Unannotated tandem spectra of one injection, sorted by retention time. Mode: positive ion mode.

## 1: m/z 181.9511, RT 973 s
<mass_to_charge>85.8660 97.9684 97.9883 100.9348 113.9633 115.0538 116.9736 117.9437 118.9421 125.0884 131.9747 140.9717 141.9588 149.9074 159.9800 162.9594 164.9599 165.0493</mass_to_charge>
<y>122 999 139 133 141 131 175 122 164 122 172 137 395 135 133 129 122 129</y>

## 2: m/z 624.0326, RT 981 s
<mass_to_charge>477.9886 540.0057 558.0155 622.0294</mass_to_charge>
<y>54 137 43 999</y>

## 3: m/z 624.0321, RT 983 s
<mass_to_charge>477.9886 540.0048 558.0155 622.0295</mass_to_charge>
<y>60 140 58 999</y>

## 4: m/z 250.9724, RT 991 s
<mass_to_charge>114.9599 115.9594 116.9605 117.9609 133.9701 137.0997 141.0896 141.9551 156.8913 166.9468 173.0422 173.9796 176.9179 180.9167 186.0349 190.8756 198.9508 199.9136</mass_to_charge>
<y>110 999 183 124 434 112 127 131 115 117 117 119 113 115 119 140 122 125</y>

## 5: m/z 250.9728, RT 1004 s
<mass_to_charge>83.0311 99.9181 99.9897 113.9596 115.9599 116.9599 117.9580 133.9702 134.9184 138.9681 152.9375 158.9297 158.9773 162.9391 182.9679 198.9201 202.8757 230.8813</mass_to_charge>
<y>60 62 85 111 999 107 102 311 83 62 59 82 59 60 85 67 68 73</y>

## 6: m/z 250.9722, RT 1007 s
<mass_to_charge>113.9640 115.9589 116.9613 117.9596 131.9727 133.9694 144.9238 152.9477 160.9810 168.9212 179.0181 185.9346 192.9409 194.9117 203.9472 204.9476 215.9008 248.9351</mass_to_charge>
<y>302 999 187 191 129 456 91 180 88 91 95 102 98 91 101 95 92 95</y>

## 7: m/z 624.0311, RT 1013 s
<mass_to_charge>393.9708 455.9871 477.9883 540.0054 558.0135 622.0291</mass_to_charge>
<y>40 41 66 144 53 999</y>

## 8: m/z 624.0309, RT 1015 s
<mass_to_charge>477.9875 540.0054 622.0297</mass_to_charge>
<y>53 124 999</y>

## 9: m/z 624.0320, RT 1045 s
<mass_to_charge>475.9933 477.9889 540.0052 558.0135 622.0289</mass_to_charge>
<y>41 62 142 53 999</y>

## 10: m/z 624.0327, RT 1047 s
<mass_to_charge>477.9884 540.0048 558.0149 622.0293</mass_to_charge>
<y>68 152 50 999</y>

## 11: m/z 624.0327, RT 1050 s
<mass_to_charge>475.9925 477.9881 540.0050 558.0167 622.0291</mass_to_charge>
<y>40 72 139 50 999</y>

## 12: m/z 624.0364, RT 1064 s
<mass_to_charge>475.9936 477.9900 540.0063 558.0148 622.0289</mass_to_charge>
<y>50 71 180 54 999</y>

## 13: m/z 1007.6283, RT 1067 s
<mass_to_charge>120.0797 129.1036 138.0546 159.0928 187.0709 198.0867 205.0997 216.0971 227.1069 259.1091 277.1157 391.1715 422.2058 692.3969 716.4312 716.9514 824.0073 997.0724</mass_to_charge>
<y>999 774 362 366 325 293 293 282 280 601 351 246 267 265 299 415 389 280</y>

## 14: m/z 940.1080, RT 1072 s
<mass_to_charge>120.0798 129.1017 136.0772 138.0578 159.0870 173.1307 198.1269 203.0984 212.1062 215.1396 216.0958 227.0981 244.0957 259.1105 276.1711 346.1624 467.2501 823.5148</mass_to_charge>
<y>575 999 306 318 415 227 216 253 236 290 274 216 269 267 216 223 313 223</y>

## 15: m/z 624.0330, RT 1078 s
<mass_to_charge>477.9897 540.0053 622.0298</mass_to_charge>
<y>61 135 999</y>

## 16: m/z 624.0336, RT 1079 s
<mass_to_charge>477.9890 540.0059 558.0181 622.0291</mass_to_charge>
<y>62 142 61 999</y>

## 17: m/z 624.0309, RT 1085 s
<mass_to_charge>475.9925 477.9870 540.0056 558.0160 622.0290</mass_to_charge>
<y>43 57 136 52 999</y>

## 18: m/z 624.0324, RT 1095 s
<mass_to_charge>393.9711 475.9927 477.9872 540.0046 558.0166 622.0291</mass_to_charge>
<y>47 47 58 166 51 999</y>

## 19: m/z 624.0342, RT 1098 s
<mass_to_charge>393.9708 455.9883 477.9881 540.0055 558.0179 622.0290</mass_to_charge>
<y>44 43 65 130 49 999</y>

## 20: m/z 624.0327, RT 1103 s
<mass_to_charge>393.9693 455.9877 475.9932 477.9904 540.0061 558.0161 622.0292</mass_to_charge>
<y>43 45 50 79 155 46 999</y>

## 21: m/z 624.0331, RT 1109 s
<mass_to_charge>393.9711 477.9872 540.0065 558.0146 622.0295</mass_to_charge>
<y>44 55 171 62 999</y>

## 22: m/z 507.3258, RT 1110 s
<mass_to_charge>161.8716 211.1450 234.0955 242.9363 246.0755 279.1571 335.1657 346.0087 353.1779 375.0390 388.0207 406.7298 409.0622 445.9270 447.2292 461.1703 464.1549 507.3247</mass_to_charge>
<y>109 149 114 101 111 104 106 108 111 106 108 104 164 106 114 116 109 999</y>

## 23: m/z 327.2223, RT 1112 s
<mass_to_charge>115.9657 123.0842 140.1158 144.9927 147.1114 149.1292 151.0186 165.1072 192.8662 200.1008 215.8816 216.9053 235.8949 261.8964 266.1695 272.2027 325.2063 327.2230</mass_to_charge>
<y>86 98 95 89 96 86 84 86 82 87 136 93 85 99 108 84 249 999</y>

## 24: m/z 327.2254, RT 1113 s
<mass_to_charge>116.9706 126.9680 135.1119 149.1302 165.1596 185.0106 187.1074 195.0621 201.8976 206.1963 213.8674 233.1461 238.8803 257.2677 264.1519 265.2508 325.2113 327.2253</mass_to_charge>
<y>63 58 97 55 59 59 59 63 72 84 70 61 65 56 59 103 124 999</y>

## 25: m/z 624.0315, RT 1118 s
<mass_to_charge>393.9708 455.9856 475.9906 477.9860 540.0032 558.0103 622.0268</mass_to_charge>
<y>45 45 43 68 172 52 999</y>

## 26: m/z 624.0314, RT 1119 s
<mass_to_charge>477.9857 540.0053 558.0154 622.0277</mass_to_charge>
<y>77 131 64 999</y>

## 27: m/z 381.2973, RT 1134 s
<mass_to_charge>97.1027 98.9645 100.0797 114.0940 137.1344 138.1324 147.0781 149.1357 153.1320 158.0988 201.0167 205.1183 214.2531 217.1935 321.1582 321.3151 338.3429 381.2921</mass_to_charge>
<y>660 591 704 608 625 599 582 565 599 539 547 556 773 556 686 712 660 999</y>

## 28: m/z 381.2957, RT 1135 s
<mass_to_charge>95.0865 114.0945 119.0840 167.1781 167.9964 171.1180 198.1833 214.2503 247.1756 251.8760 265.1895 281.2481 321.3081 324.8008 335.2399 339.1857 339.2397 379.2899</mass_to_charge>
<y>755 755 655 877 710 755 655 999 655 733 688 755 677 733 722 722 799 666</y>

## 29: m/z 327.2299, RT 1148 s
<mass_to_charge>109.0990 117.0947 124.0945 136.1218 137.0533 145.1179 149.1322 153.1225 166.0929 212.8859 215.8899 217.1032 249.2555 256.2643 286.2854 297.1549 304.3074 327.2288</mass_to_charge>
<y>117 136 119 119 121 132 134 195 166 128 140 122 126 134 119 124 142 999</y>

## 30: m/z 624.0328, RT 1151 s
<mass_to_charge>455.9848 477.9901 540.0052 558.0128 622.0295</mass_to_charge>
<y>51 85 149 49 999</y>

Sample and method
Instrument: maXis
Study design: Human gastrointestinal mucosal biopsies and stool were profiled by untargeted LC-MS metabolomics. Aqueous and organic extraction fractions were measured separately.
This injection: run type: blank; method: aqueous extract, maXis
Title: Human dataset
Accession: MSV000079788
